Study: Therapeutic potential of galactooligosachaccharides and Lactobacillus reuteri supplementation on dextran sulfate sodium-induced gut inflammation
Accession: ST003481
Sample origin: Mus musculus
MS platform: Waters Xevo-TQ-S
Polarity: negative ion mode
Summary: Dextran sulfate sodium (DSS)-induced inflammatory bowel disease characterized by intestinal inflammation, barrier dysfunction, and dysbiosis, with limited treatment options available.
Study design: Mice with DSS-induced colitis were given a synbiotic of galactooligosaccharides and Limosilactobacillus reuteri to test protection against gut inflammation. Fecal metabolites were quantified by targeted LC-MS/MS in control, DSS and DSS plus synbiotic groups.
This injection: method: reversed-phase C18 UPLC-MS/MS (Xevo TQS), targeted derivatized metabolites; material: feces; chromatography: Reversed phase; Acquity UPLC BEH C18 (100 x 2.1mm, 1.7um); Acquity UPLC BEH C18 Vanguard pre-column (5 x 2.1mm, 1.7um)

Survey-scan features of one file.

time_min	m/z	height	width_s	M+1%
1.91	307.900	2.9e3	2	-
1.92	325.900	2.5e3	2	-
1.94	331.000	5.4e3	2	-
1.98	270.000	1.2e4	2	-
1.99	263.100	4.2e3	2	-
1.99	325.900	2.3e3	3	-
2.00	331.000	4.0e3	3	-
2.01	307.900	3.3e3	2	-
2.04	307.900	3.1e3	2	-
2.07	251.100	1.7e6	7	-
2.10	270.000	1.3e4	3	-
2.10	325.900	6.1e3	3	-
2.14	307.900	4.4e3	5	-
2.18	443.100	3.8e6	5	-
2.21	209.900	8.4e3	3	-
2.26	263.100	5.7e4	5	-
2.27	325.900	1.7e3	1	-
2.29	251.100	3.8e4	2	-
2.29	270.000	6.4e3	2	-
2.30	239.900	2.4e5	4	-
2.30	307.900	1.6e4	3	-
2.31	237.000	4.3e4	5	-
2.31	300.000	5.3e4	2	-
2.32	457.920	9.4e3	2	-
2.39	239.900	1.2e4	2	-
2.42	457.920	5.3e3	1	-
2.43	307.900	2.7e4	2	-
2.43	263.100	5.5e3	1	-
2.45	209.900	3.1e3	2	-
2.45	239.900	2.4e3	2	-
2.47	457.920	3.4e4	3	-
2.48	263.100	3.4e3	1	-
2.49	300.000	4.1e4	3	-
2.49	307.900	3.9e3	2	-
2.51	443.100	6.6e3	3	-
2.51	237.000	1.1e5	4	-
2.55	270.000	1.9e3	2	-
2.56	307.900	5.3e3	2	-
2.58	325.900	5.4e3	1	-
2.59	280.900	3.3e5	4	-
